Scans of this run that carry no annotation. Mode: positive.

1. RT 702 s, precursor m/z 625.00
m/z 98.984 -> 0.606, 100.076 -> 0.230, 201.047 -> 0.486, 279.093 -> 0.477, 290.190 -> 0.315, 395.229 -> 1.000, 427.209 -> 0.191, 476.277 -> 0.619, 477.280 -> 0.197, 598.396 -> 0.213.

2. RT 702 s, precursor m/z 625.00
m/z 98.984 -> 0.614, 100.076 -> 0.169, 201.046 -> 0.381, 279.094 -> 0.406, 290.191 -> 0.269, 373.248 -> 0.182, 395.230 -> 1.000, 427.211 -> 0.169, 476.277 -> 0.364, 509.344 -> 0.221.

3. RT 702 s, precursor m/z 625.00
m/z 98.984 -> 0.673, 201.046 -> 0.367, 279.093 -> 0.413, 290.190 -> 0.198, 373.248 -> 0.190, 395.229 -> 1.000, 396.233 -> 0.179, 427.210 -> 0.201, 476.276 -> 0.282, 509.344 -> 0.255.

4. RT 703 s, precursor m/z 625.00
m/z 98.984 -> 0.641, 100.076 -> 0.172, 201.046 -> 0.343, 279.093 -> 0.348, 373.248 -> 0.181, 395.229 -> 1.000, 396.232 -> 0.177, 427.210 -> 0.184, 476.278 -> 0.223, 509.344 -> 0.256.

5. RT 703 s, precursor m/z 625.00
m/z 98.984 -> 0.684, 100.076 -> 0.164, 201.047 -> 0.331, 279.093 -> 0.327, 373.248 -> 0.196, 395.230 -> 1.000, 396.233 -> 0.179, 427.210 -> 0.189, 476.277 -> 0.167, 509.344 -> 0.190.

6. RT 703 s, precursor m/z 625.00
m/z 98.984 -> 0.669, 100.076 -> 0.150, 201.047 -> 0.335, 279.093 -> 0.341, 344.331 -> 0.162, 373.248 -> 0.195, 395.230 -> 1.000, 396.233 -> 0.167, 427.210 -> 0.206, 576.384 -> 0.143.

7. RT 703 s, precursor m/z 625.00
m/z 98.984 -> 0.667, 100.076 -> 0.161, 201.046 -> 0.329, 279.094 -> 0.332, 292.206 -> 0.136, 373.248 -> 0.209, 395.230 -> 1.000, 396.233 -> 0.171, 427.210 -> 0.203, 576.385 -> 0.141.

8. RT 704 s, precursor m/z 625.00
m/z 98.984 -> 0.695, 100.075 -> 0.147, 201.047 -> 0.354, 279.093 -> 0.340, 373.249 -> 0.196, 395.230 -> 1.000, 396.233 -> 0.174, 427.210 -> 0.216, 554.369 -> 0.161, 576.382 -> 0.150.

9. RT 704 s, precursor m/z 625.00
m/z 98.984 -> 0.725, 100.076 -> 0.161, 201.046 -> 0.316, 279.093 -> 0.345, 373.248 -> 0.189, 395.229 -> 1.000, 396.232 -> 0.177, 427.210 -> 0.251, 554.369 -> 0.191, 576.383 -> 0.165.

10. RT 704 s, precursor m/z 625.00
m/z 98.984 -> 0.680, 100.076 -> 0.143, 201.046 -> 0.315, 279.094 -> 0.336, 373.248 -> 0.198, 395.230 -> 1.000, 396.233 -> 0.168, 427.210 -> 0.248, 554.369 -> 0.232, 576.383 -> 0.174.

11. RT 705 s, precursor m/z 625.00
m/z 98.984 -> 0.705, 100.076 -> 0.153, 201.047 -> 0.324, 279.094 -> 0.348, 373.248 -> 0.191, 395.230 -> 1.000, 396.233 -> 0.167, 427.209 -> 0.292, 554.369 -> 0.281, 576.383 -> 0.196.

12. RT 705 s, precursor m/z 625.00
m/z 98.984 -> 0.655, 201.046 -> 0.316, 279.094 -> 0.375, 373.249 -> 0.200, 395.230 -> 1.000, 396.232 -> 0.166, 427.211 -> 0.292, 554.370 -> 0.321, 554.873 -> 0.177, 576.384 -> 0.191.

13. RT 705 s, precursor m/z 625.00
m/z 98.984 -> 0.714, 201.046 -> 0.354, 279.094 -> 0.417, 373.249 -> 0.211, 395.230 -> 1.000, 396.232 -> 0.165, 427.209 -> 0.314, 554.369 -> 0.363, 554.872 -> 0.225, 576.384 -> 0.200.

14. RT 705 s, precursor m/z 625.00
m/z 98.984 -> 0.705, 100.076 -> 0.199, 201.046 -> 0.336, 279.094 -> 0.386, 284.295 -> 0.317, 395.229 -> 1.000, 427.209 -> 0.336, 554.369 -> 0.470, 554.872 -> 0.247, 576.383 -> 0.217.

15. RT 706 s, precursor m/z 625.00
m/z 98.984 -> 0.705, 201.047 -> 0.354, 279.094 -> 0.427, 284.295 -> 0.621, 373.248 -> 0.214, 395.229 -> 1.000, 427.210 -> 0.330, 554.370 -> 0.500, 554.872 -> 0.320, 576.383 -> 0.211.

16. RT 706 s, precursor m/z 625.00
m/z 98.984 -> 0.604, 201.046 -> 0.345, 279.094 -> 0.395, 284.295 -> 1.000, 285.298 -> 0.184, 395.229 -> 0.902, 427.210 -> 0.324, 554.369 -> 0.551, 554.871 -> 0.329, 576.383 -> 0.202.

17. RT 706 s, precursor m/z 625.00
m/z 98.984 -> 0.361, 201.046 -> 0.217, 279.094 -> 0.255, 284.295 -> 1.000, 285.298 -> 0.193, 395.229 -> 0.543, 427.209 -> 0.205, 554.369 -> 0.373, 554.871 -> 0.223, 576.384 -> 0.118.

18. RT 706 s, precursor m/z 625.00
m/z 98.984 -> 0.258, 201.046 -> 0.157, 279.094 -> 0.173, 284.295 -> 1.000, 285.298 -> 0.188, 395.230 -> 0.409, 427.210 -> 0.156, 554.370 -> 0.348, 554.872 -> 0.191, 576.382 -> 0.090.

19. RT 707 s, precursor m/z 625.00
m/z 98.984 -> 0.222, 201.046 -> 0.151, 279.094 -> 0.160, 284.295 -> 1.000, 285.298 -> 0.195, 395.229 -> 0.338, 427.209 -> 0.135, 554.370 -> 0.334, 554.871 -> 0.202, 576.384 -> 0.076.

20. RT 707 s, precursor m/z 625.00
m/z 98.984 -> 0.227, 201.046 -> 0.161, 279.093 -> 0.153, 284.295 -> 1.000, 285.298 -> 0.184, 395.229 -> 0.341, 427.210 -> 0.148, 554.370 -> 0.387, 554.872 -> 0.221, 576.384 -> 0.083.

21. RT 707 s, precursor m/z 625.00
m/z 98.984 -> 0.276, 100.076 -> 0.102, 201.046 -> 0.218, 279.094 -> 0.207, 284.295 -> 1.000, 285.298 -> 0.196, 395.229 -> 0.434, 427.209 -> 0.184, 554.370 -> 0.532, 554.871 -> 0.298.

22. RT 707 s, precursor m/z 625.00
m/z 98.984 -> 0.350, 201.046 -> 0.263, 279.094 -> 0.256, 284.295 -> 1.000, 285.298 -> 0.181, 395.230 -> 0.570, 427.209 -> 0.241, 554.370 -> 0.784, 554.872 -> 0.443, 555.372 -> 0.155.

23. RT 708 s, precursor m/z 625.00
m/z 98.984 -> 0.407, 100.076 -> 0.132, 201.046 -> 0.320, 279.094 -> 0.334, 284.295 -> 0.671, 395.229 -> 0.621, 427.210 -> 0.266, 554.370 -> 1.000, 554.871 -> 0.564, 555.373 -> 0.189.

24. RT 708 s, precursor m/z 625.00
m/z 98.984 -> 0.364, 100.076 -> 0.126, 201.047 -> 0.306, 279.093 -> 0.329, 284.294 -> 0.362, 395.230 -> 0.641, 427.209 -> 0.275, 554.369 -> 1.000, 554.871 -> 0.603, 555.372 -> 0.211.

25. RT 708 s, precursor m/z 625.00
m/z 98.984 -> 0.344, 201.047 -> 0.304, 279.094 -> 0.313, 284.295 -> 0.174, 395.230 -> 0.593, 427.210 -> 0.248, 523.360 -> 0.136, 554.370 -> 1.000, 554.872 -> 0.575, 555.373 -> 0.208.

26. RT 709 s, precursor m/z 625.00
m/z 98.984 -> 0.319, 100.076 -> 0.127, 201.046 -> 0.271, 279.093 -> 0.268, 395.230 -> 0.588, 427.209 -> 0.234, 523.360 -> 0.152, 554.370 -> 1.000, 554.871 -> 0.586, 555.372 -> 0.199.

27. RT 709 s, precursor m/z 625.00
m/z 98.984 -> 0.277, 201.046 -> 0.263, 279.094 -> 0.270, 290.190 -> 0.134, 395.230 -> 0.573, 427.210 -> 0.205, 554.370 -> 1.000, 554.871 -> 0.583, 555.372 -> 0.197, 573.470 -> 0.153.

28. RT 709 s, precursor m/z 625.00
m/z 98.984 -> 0.291, 201.046 -> 0.247, 279.093 -> 0.253, 290.190 -> 0.177, 395.229 -> 0.540, 427.210 -> 0.211, 554.370 -> 1.000, 554.871 -> 0.567, 555.372 -> 0.211, 573.470 -> 0.147.

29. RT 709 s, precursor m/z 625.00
m/z 98.984 -> 0.250, 201.046 -> 0.259, 228.232 -> 0.172, 279.094 -> 0.267, 290.191 -> 0.224, 395.229 -> 0.474, 427.210 -> 0.174, 554.370 -> 1.000, 554.871 -> 0.606, 555.373 -> 0.203.

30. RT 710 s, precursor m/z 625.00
m/z 98.984 -> 0.226, 201.047 -> 0.221, 228.233 -> 0.172, 279.094 -> 0.250, 290.191 -> 0.284, 395.230 -> 0.456, 427.210 -> 0.144, 554.370 -> 1.000, 554.872 -> 0.563, 555.373 -> 0.209.

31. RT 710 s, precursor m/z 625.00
m/z 98.984 -> 0.211, 201.047 -> 0.242, 228.232 -> 0.134, 279.094 -> 0.275, 290.190 -> 0.362, 395.230 -> 0.437, 427.209 -> 0.141, 554.370 -> 1.000, 554.871 -> 0.569, 555.372 -> 0.233.

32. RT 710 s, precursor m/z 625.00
m/z 98.984 -> 0.204, 201.047 -> 0.240, 279.094 -> 0.252, 290.190 -> 0.399, 395.230 -> 0.396, 427.209 -> 0.129, 499.359 -> 0.129, 554.370 -> 1.000, 554.871 -> 0.599, 555.371 -> 0.214.

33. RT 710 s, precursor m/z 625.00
m/z 98.984 -> 0.184, 201.047 -> 0.235, 279.094 -> 0.244, 290.190 -> 0.454, 395.229 -> 0.367, 455.334 -> 0.128, 499.361 -> 0.155, 554.370 -> 1.000, 554.871 -> 0.549, 555.372 -> 0.208.

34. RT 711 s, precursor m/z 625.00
m/z 98.984 -> 0.190, 201.046 -> 0.238, 279.094 -> 0.263, 290.190 -> 0.491, 291.193 -> 0.131, 395.230 -> 0.346, 499.359 -> 0.146, 554.370 -> 1.000, 554.871 -> 0.609, 555.372 -> 0.241.

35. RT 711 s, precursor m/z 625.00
m/z 98.984 -> 0.169, 100.076 -> 0.121, 201.046 -> 0.238, 279.094 -> 0.243, 290.190 -> 0.478, 395.229 -> 0.307, 499.359 -> 0.122, 554.370 -> 1.000, 554.871 -> 0.581, 555.372 -> 0.191.

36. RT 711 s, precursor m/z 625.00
m/z 98.984 -> 0.163, 100.076 -> 0.121, 201.047 -> 0.241, 279.094 -> 0.288, 290.190 -> 0.465, 291.195 -> 0.123, 395.229 -> 0.302, 554.370 -> 1.000, 554.871 -> 0.594, 555.372 -> 0.224.

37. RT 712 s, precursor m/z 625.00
m/z 98.984 -> 0.164, 201.046 -> 0.276, 279.094 -> 0.286, 290.190 -> 0.436, 395.229 -> 0.256, 523.359 -> 0.112, 554.370 -> 1.000, 554.872 -> 0.555, 555.372 -> 0.207, 559.130 -> 0.184.

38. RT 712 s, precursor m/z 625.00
m/z 98.984 -> 0.159, 201.046 -> 0.250, 279.094 -> 0.274, 290.190 -> 0.409, 395.230 -> 0.279, 554.370 -> 1.000, 554.871 -> 0.603, 555.373 -> 0.209, 559.130 -> 0.428, 560.130 -> 0.188.

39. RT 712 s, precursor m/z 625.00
m/z 201.046 -> 0.310, 279.094 -> 0.306, 290.190 -> 0.396, 395.229 -> 0.301, 554.369 -> 1.000, 554.872 -> 0.632, 555.372 -> 0.215, 559.130 -> 0.944, 560.131 -> 0.442, 561.129 -> 0.304.

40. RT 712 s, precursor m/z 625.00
m/z 201.047 -> 0.180, 279.094 -> 0.196, 290.191 -> 0.219, 395.230 -> 0.167, 554.370 -> 0.597, 554.872 -> 0.353, 555.372 -> 0.125, 559.131 -> 1.000, 560.131 -> 0.464, 561.129 -> 0.337.

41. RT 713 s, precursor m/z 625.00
m/z 201.046 -> 0.104, 279.094 -> 0.112, 290.190 -> 0.127, 355.069 -> 0.096, 554.370 -> 0.367, 554.871 -> 0.211, 559.130 -> 1.000, 560.131 -> 0.472, 561.129 -> 0.333, 562.129 -> 0.119.

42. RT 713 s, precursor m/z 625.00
m/z 201.047 -> 0.096, 266.999 -> 0.096, 279.093 -> 0.091, 355.070 -> 0.100, 554.370 -> 0.248, 554.871 -> 0.146, 559.130 -> 1.000, 560.131 -> 0.483, 561.129 -> 0.355, 562.129 -> 0.124.

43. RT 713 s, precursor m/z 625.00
m/z 266.999 -> 0.093, 281.051 -> 0.093, 283.263 -> 0.076, 355.070 -> 0.100, 554.369 -> 0.197, 554.871 -> 0.112, 559.130 -> 1.000, 560.131 -> 0.470, 561.129 -> 0.344, 562.129 -> 0.115.

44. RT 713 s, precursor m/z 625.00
m/z 267.000 -> 0.095, 281.051 -> 0.092, 355.070 -> 0.092, 494.565 -> 0.086, 554.369 -> 0.166, 554.871 -> 0.099, 559.131 -> 1.000, 560.131 -> 0.493, 561.129 -> 0.364, 562.130 -> 0.126.

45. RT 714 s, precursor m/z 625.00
m/z 267.000 -> 0.097, 281.051 -> 0.097, 355.070 -> 0.099, 494.565 -> 0.115, 554.369 -> 0.152, 554.871 -> 0.096, 559.130 -> 1.000, 560.131 -> 0.481, 561.129 -> 0.359, 562.129 -> 0.126.

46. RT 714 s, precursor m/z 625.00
m/z 266.999 -> 0.099, 281.051 -> 0.093, 355.070 -> 0.099, 494.565 -> 0.137, 554.370 -> 0.157, 554.872 -> 0.093, 559.131 -> 1.000, 560.131 -> 0.486, 561.130 -> 0.353, 562.129 -> 0.119.

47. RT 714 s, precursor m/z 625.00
m/z 266.999 -> 0.100, 281.051 -> 0.094, 355.070 -> 0.098, 494.565 -> 0.160, 554.370 -> 0.169, 554.872 -> 0.096, 559.131 -> 1.000, 560.131 -> 0.491, 561.129 -> 0.349, 562.129 -> 0.125.

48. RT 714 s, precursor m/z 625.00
m/z 266.999 -> 0.091, 279.094 -> 0.092, 494.566 -> 0.164, 523.359 -> 0.150, 554.370 -> 0.180, 554.871 -> 0.105, 559.130 -> 1.000, 560.131 -> 0.486, 561.129 -> 0.349, 562.130 -> 0.123.

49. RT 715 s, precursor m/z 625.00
m/z 201.047 -> 0.116, 279.094 -> 0.124, 494.565 -> 0.174, 523.360 -> 0.222, 554.369 -> 0.222, 554.871 -> 0.130, 559.131 -> 1.000, 560.131 -> 0.478, 561.129 -> 0.357, 562.129 -> 0.111.

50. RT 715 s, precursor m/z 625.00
m/z 201.047 -> 0.168, 279.094 -> 0.197, 494.565 -> 0.203, 523.360 -> 0.305, 554.370 -> 0.295, 554.872 -> 0.170, 559.131 -> 1.000, 560.131 -> 0.485, 561.129 -> 0.342, 562.130 -> 0.113.

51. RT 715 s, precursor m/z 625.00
m/z 201.047 -> 0.264, 279.094 -> 0.271, 290.190 -> 0.173, 494.565 -> 0.223, 523.359 -> 0.399, 554.370 -> 0.425, 554.871 -> 0.247, 559.131 -> 1.000, 560.132 -> 0.474, 561.129 -> 0.356.

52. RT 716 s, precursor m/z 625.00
m/z 201.047 -> 0.411, 279.094 -> 0.499, 290.190 -> 0.347, 494.566 -> 0.303, 523.360 -> 0.424, 554.370 -> 0.679, 554.871 -> 0.381, 559.131 -> 1.000, 560.131 -> 0.448, 561.129 -> 0.320.

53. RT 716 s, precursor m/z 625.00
m/z 201.047 -> 0.711, 279.093 -> 0.775, 290.190 -> 0.609, 292.116 -> 0.413, 517.336 -> 0.459, 523.359 -> 0.415, 554.369 -> 1.000, 554.871 -> 0.571, 559.130 -> 0.773, 560.132 -> 0.366.

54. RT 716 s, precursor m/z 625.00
m/z 100.076 -> 0.496, 201.046 -> 1.000, 274.159 -> 0.427, 279.093 -> 0.992, 290.191 -> 0.893, 292.116 -> 0.455, 310.310 -> 0.507, 517.335 -> 0.451, 554.369 -> 0.866, 554.873 -> 0.540.

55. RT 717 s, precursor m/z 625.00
m/z 95.086 -> 0.475, 100.076 -> 0.558, 201.046 -> 0.886, 274.159 -> 0.498, 279.094 -> 0.871, 290.191 -> 1.000, 310.310 -> 0.763, 517.337 -> 0.452, 554.369 -> 0.816, 554.872 -> 0.497.

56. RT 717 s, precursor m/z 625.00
m/z 95.086 -> 0.509, 100.076 -> 0.577, 135.117 -> 0.527, 201.046 -> 0.886, 274.158 -> 0.517, 279.094 -> 1.000, 290.190 -> 0.992, 310.310 -> 0.875, 554.369 -> 0.687, 603.443 -> 0.546.

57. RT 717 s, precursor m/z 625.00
m/z 100.076 -> 0.560, 135.117 -> 0.491, 201.046 -> 0.916, 274.159 -> 0.550, 275.274 -> 0.482, 279.094 -> 1.000, 290.190 -> 0.930, 310.311 -> 0.871, 554.369 -> 0.594, 603.443 -> 0.832.

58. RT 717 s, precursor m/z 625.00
m/z 100.076 -> 0.489, 201.047 -> 0.795, 279.093 -> 0.785, 290.190 -> 0.755, 310.309 -> 0.640, 383.313 -> 0.621, 427.338 -> 0.468, 554.369 -> 0.490, 559.417 -> 0.667, 603.443 -> 1.000.

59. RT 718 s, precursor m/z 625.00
m/z 201.047 -> 0.656, 279.094 -> 0.704, 290.190 -> 0.593, 310.311 -> 0.427, 383.313 -> 0.773, 427.339 -> 0.677, 471.364 -> 0.551, 515.392 -> 0.604, 559.417 -> 0.808, 603.444 -> 1.000.

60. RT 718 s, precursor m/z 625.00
m/z 201.046 -> 0.564, 274.159 -> 0.434, 279.094 -> 0.597, 290.190 -> 0.490, 383.312 -> 1.000, 427.338 -> 0.929, 471.365 -> 0.874, 515.391 -> 0.920, 559.417 -> 0.953, 603.443 -> 0.957.

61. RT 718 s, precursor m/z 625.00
m/z 201.046 -> 0.422, 274.159 -> 0.352, 279.094 -> 0.443, 290.190 -> 0.313, 383.313 -> 0.926, 427.339 -> 1.000, 471.365 -> 0.994, 515.391 -> 0.934, 559.417 -> 0.891, 603.444 -> 0.657.

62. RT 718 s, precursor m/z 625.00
m/z 201.046 -> 0.311, 274.159 -> 0.290, 279.094 -> 0.300, 367.189 -> 0.267, 383.313 -> 0.769, 427.339 -> 1.000, 471.365 -> 0.979, 515.391 -> 0.853, 559.418 -> 0.668, 603.443 -> 0.385.

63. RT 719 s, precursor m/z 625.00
m/z 201.047 -> 0.259, 274.159 -> 0.244, 279.094 -> 0.281, 367.189 -> 0.247, 383.312 -> 0.619, 427.339 -> 1.000, 471.365 -> 0.947, 472.369 -> 0.247, 515.391 -> 0.779, 559.417 -> 0.492.

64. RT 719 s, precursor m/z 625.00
m/z 274.160 -> 0.227, 279.093 -> 0.230, 316.082 -> 0.231, 367.190 -> 0.243, 383.313 -> 0.469, 427.339 -> 0.983, 471.365 -> 1.000, 472.369 -> 0.262, 515.392 -> 0.703, 559.417 -> 0.386.

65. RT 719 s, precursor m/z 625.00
m/z 279.094 -> 0.224, 316.083 -> 0.307, 367.189 -> 0.273, 372.145 -> 0.303, 383.312 -> 0.377, 427.339 -> 0.952, 471.365 -> 1.000, 472.369 -> 0.246, 515.392 -> 0.637, 559.418 -> 0.279.

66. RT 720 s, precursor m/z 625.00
m/z 201.046 -> 0.265, 279.094 -> 0.293, 316.082 -> 0.461, 367.189 -> 0.348, 372.145 -> 0.431, 383.313 -> 0.307, 427.339 -> 0.939, 471.365 -> 1.000, 472.369 -> 0.252, 515.391 -> 0.564.

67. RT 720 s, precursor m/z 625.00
m/z 201.046 -> 0.365, 279.094 -> 0.372, 316.083 -> 0.619, 367.189 -> 0.533, 372.145 -> 0.580, 383.313 -> 0.245, 427.339 -> 0.972, 471.365 -> 1.000, 472.369 -> 0.264, 515.391 -> 0.510.

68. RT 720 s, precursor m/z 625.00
m/z 201.046 -> 0.542, 279.093 -> 0.582, 284.295 -> 0.504, 290.190 -> 0.344, 316.082 -> 0.793, 367.189 -> 0.887, 372.145 -> 0.745, 427.338 -> 0.919, 471.365 -> 1.000, 515.391 -> 0.470.

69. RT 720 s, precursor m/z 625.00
m/z 201.047 -> 0.502, 279.093 -> 0.493, 284.295 -> 1.000, 290.190 -> 0.318, 316.082 -> 0.503, 367.189 -> 0.817, 372.145 -> 0.484, 427.339 -> 0.465, 471.365 -> 0.556, 515.392 -> 0.258.

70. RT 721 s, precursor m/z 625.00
m/z 201.046 -> 0.212, 279.093 -> 0.217, 284.295 -> 1.000, 285.298 -> 0.198, 290.190 -> 0.162, 316.082 -> 0.135, 367.189 -> 0.386, 372.145 -> 0.128, 427.338 -> 0.116, 471.365 -> 0.143.

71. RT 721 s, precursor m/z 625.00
m/z 100.076 -> 0.054, 201.047 -> 0.118, 279.094 -> 0.116, 284.295 -> 1.000, 285.298 -> 0.196, 290.190 -> 0.084, 304.206 -> 0.047, 367.189 -> 0.228, 471.364 -> 0.050, 605.404 -> 0.048.

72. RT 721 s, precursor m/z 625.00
m/z 201.047 -> 0.070, 279.093 -> 0.072, 284.295 -> 1.000, 285.298 -> 0.202, 290.190 -> 0.052, 367.189 -> 0.149.

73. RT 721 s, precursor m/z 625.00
m/z 201.047 -> 0.055, 279.093 -> 0.058, 284.295 -> 1.000, 285.298 -> 0.198, 367.189 -> 0.117.

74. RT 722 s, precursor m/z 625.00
m/z 201.046 -> 0.045, 279.094 -> 0.044, 284.295 -> 1.000, 285.298 -> 0.208, 367.189 -> 0.104.

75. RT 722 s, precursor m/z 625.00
m/z 279.094 -> 0.046, 284.295 -> 1.000, 285.298 -> 0.206, 367.189 -> 0.103.

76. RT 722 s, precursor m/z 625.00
m/z 201.047 -> 0.050, 279.094 -> 0.046, 284.295 -> 1.000, 285.298 -> 0.203, 367.189 -> 0.118.

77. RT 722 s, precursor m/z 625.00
m/z 201.046 -> 0.059, 279.093 -> 0.060, 284.295 -> 1.000, 285.298 -> 0.196, 367.189 -> 0.139, 583.390 -> 0.042.

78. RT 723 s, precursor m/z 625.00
m/z 201.047 -> 0.087, 279.094 -> 0.085, 284.295 -> 1.000, 285.298 -> 0.200, 304.206 -> 0.044, 367.189 -> 0.222, 448.210 -> 0.048, 583.390 -> 0.071, 583.893 -> 0.047, 605.405 -> 0.046.

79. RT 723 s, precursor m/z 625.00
m/z 201.046 -> 0.144, 279.094 -> 0.141, 284.295 -> 1.000, 285.298 -> 0.191, 304.206 -> 0.073, 367.189 -> 0.380, 448.210 -> 0.086, 583.390 -> 0.148, 583.892 -> 0.089, 605.406 -> 0.084.

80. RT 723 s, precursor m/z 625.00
m/z 201.047 -> 0.326, 279.094 -> 0.345, 284.295 -> 1.000, 285.298 -> 0.172, 304.206 -> 0.131, 367.189 -> 0.731, 448.211 -> 0.198, 583.390 -> 0.319, 583.894 -> 0.196, 605.404 -> 0.156.

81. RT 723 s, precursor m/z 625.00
m/z 100.076 -> 0.188, 201.046 -> 0.365, 279.093 -> 0.410, 284.295 -> 0.599, 304.206 -> 0.181, 367.189 -> 1.000, 448.210 -> 0.282, 583.391 -> 0.504, 583.893 -> 0.315, 605.405 -> 0.223.

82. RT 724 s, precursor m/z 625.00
m/z 100.076 -> 0.182, 201.046 -> 0.374, 279.094 -> 0.380, 284.295 -> 0.255, 304.207 -> 0.193, 367.189 -> 1.000, 448.211 -> 0.301, 583.390 -> 0.555, 583.893 -> 0.351, 605.405 -> 0.224.

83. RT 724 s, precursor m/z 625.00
m/z 100.076 -> 0.172, 201.047 -> 0.391, 279.094 -> 0.418, 290.191 -> 0.168, 304.206 -> 0.190, 367.189 -> 1.000, 448.210 -> 0.348, 583.390 -> 0.585, 583.893 -> 0.363, 605.404 -> 0.203.

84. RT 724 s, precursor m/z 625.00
m/z 100.076 -> 0.185, 201.047 -> 0.399, 279.094 -> 0.401, 290.190 -> 0.175, 304.206 -> 0.212, 367.189 -> 1.000, 448.211 -> 0.379, 583.391 -> 0.638, 583.893 -> 0.422, 605.406 -> 0.193.

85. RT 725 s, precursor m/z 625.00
m/z 100.076 -> 0.186, 201.047 -> 0.349, 279.093 -> 0.425, 304.206 -> 0.216, 367.189 -> 1.000, 448.210 -> 0.417, 583.391 -> 0.792, 583.893 -> 0.509, 584.394 -> 0.180, 605.405 -> 0.193.

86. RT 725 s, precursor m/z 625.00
m/z 201.047 -> 0.411, 279.093 -> 0.367, 290.191 -> 0.185, 304.206 -> 0.219, 367.189 -> 1.000, 448.210 -> 0.452, 583.391 -> 0.861, 583.893 -> 0.498, 584.394 -> 0.203, 605.406 -> 0.185.

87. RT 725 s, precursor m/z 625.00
m/z 100.076 -> 0.171, 201.046 -> 0.383, 279.094 -> 0.375, 304.206 -> 0.184, 367.189 -> 1.000, 448.211 -> 0.496, 583.391 -> 0.942, 583.893 -> 0.568, 584.395 -> 0.204, 605.406 -> 0.171.

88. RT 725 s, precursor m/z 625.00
m/z 100.076 -> 0.167, 201.046 -> 0.362, 279.093 -> 0.368, 290.191 -> 0.173, 304.206 -> 0.155, 367.189 -> 0.975, 448.210 -> 0.510, 583.391 -> 1.000, 583.892 -> 0.626, 584.394 -> 0.231.

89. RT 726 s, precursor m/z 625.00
m/z 100.076 -> 0.152, 201.046 -> 0.352, 279.094 -> 0.380, 290.190 -> 0.152, 304.206 -> 0.137, 367.189 -> 0.821, 448.211 -> 0.547, 583.391 -> 1.000, 583.893 -> 0.603, 584.394 -> 0.233.

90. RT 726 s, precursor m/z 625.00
m/z 100.076 -> 0.144, 201.046 -> 0.339, 279.094 -> 0.342, 290.191 -> 0.140, 367.189 -> 0.779, 448.211 -> 0.515, 583.392 -> 1.000, 583.893 -> 0.637, 584.394 -> 0.216, 605.407 -> 0.128.

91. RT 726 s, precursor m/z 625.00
m/z 100.076 -> 0.150, 201.047 -> 0.325, 279.093 -> 0.315, 290.190 -> 0.130, 367.189 -> 0.706, 368.193 -> 0.121, 448.210 -> 0.514, 583.391 -> 1.000, 583.893 -> 0.586, 584.394 -> 0.232.

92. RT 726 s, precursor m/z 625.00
m/z 100.076 -> 0.147, 124.088 -> 0.118, 201.046 -> 0.320, 279.093 -> 0.340, 290.190 -> 0.152, 367.189 -> 0.687, 448.210 -> 0.531, 583.390 -> 1.000, 583.892 -> 0.609, 584.394 -> 0.221.

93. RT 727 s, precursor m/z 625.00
m/z 100.076 -> 0.142, 201.046 -> 0.268, 279.093 -> 0.312, 290.191 -> 0.150, 367.189 -> 0.639, 448.210 -> 0.512, 449.213 -> 0.112, 583.391 -> 1.000, 583.893 -> 0.607, 584.394 -> 0.228.

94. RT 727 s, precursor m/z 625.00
m/z 100.076 -> 0.139, 201.046 -> 0.298, 279.094 -> 0.303, 290.190 -> 0.152, 367.189 -> 0.613, 448.210 -> 0.531, 449.213 -> 0.102, 583.390 -> 1.000, 583.892 -> 0.599, 584.393 -> 0.211.

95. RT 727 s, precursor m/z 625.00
m/z 100.076 -> 0.138, 201.046 -> 0.309, 279.094 -> 0.351, 290.190 -> 0.148, 367.189 -> 0.568, 448.210 -> 0.531, 449.213 -> 0.108, 583.391 -> 1.000, 583.893 -> 0.653, 584.394 -> 0.236.

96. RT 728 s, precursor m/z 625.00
m/z 100.076 -> 0.129, 201.046 -> 0.252, 279.094 -> 0.282, 290.191 -> 0.162, 367.189 -> 0.530, 448.210 -> 0.551, 449.214 -> 0.110, 583.391 -> 1.000, 583.892 -> 0.642, 584.393 -> 0.233.

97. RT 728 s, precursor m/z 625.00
m/z 100.076 -> 0.131, 201.046 -> 0.274, 279.093 -> 0.301, 290.190 -> 0.136, 367.189 -> 0.491, 448.210 -> 0.545, 449.213 -> 0.113, 583.390 -> 1.000, 583.892 -> 0.600, 584.393 -> 0.222.

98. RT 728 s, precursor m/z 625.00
m/z 100.076 -> 0.137, 201.047 -> 0.277, 279.094 -> 0.300, 290.191 -> 0.151, 367.189 -> 0.471, 448.211 -> 0.557, 449.214 -> 0.122, 583.391 -> 1.000, 583.892 -> 0.640, 584.393 -> 0.208.

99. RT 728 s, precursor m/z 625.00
m/z 100.076 -> 0.135, 201.047 -> 0.311, 279.093 -> 0.288, 290.190 -> 0.167, 367.189 -> 0.469, 448.210 -> 0.603, 449.214 -> 0.124, 583.391 -> 1.000, 583.892 -> 0.655, 584.393 -> 0.233.

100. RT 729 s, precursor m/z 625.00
m/z 201.046 -> 0.258, 279.094 -> 0.272, 290.190 -> 0.145, 319.300 -> 0.160, 367.189 -> 0.404, 448.210 -> 0.619, 522.597 -> 0.142, 583.391 -> 1.000, 583.892 -> 0.629, 584.395 -> 0.224.

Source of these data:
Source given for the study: cover crops
Material: root exudate
Method: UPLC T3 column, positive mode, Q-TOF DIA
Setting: hydroponic
Study: CoverCrop RootExudates LCMS/MS DIA
Accession: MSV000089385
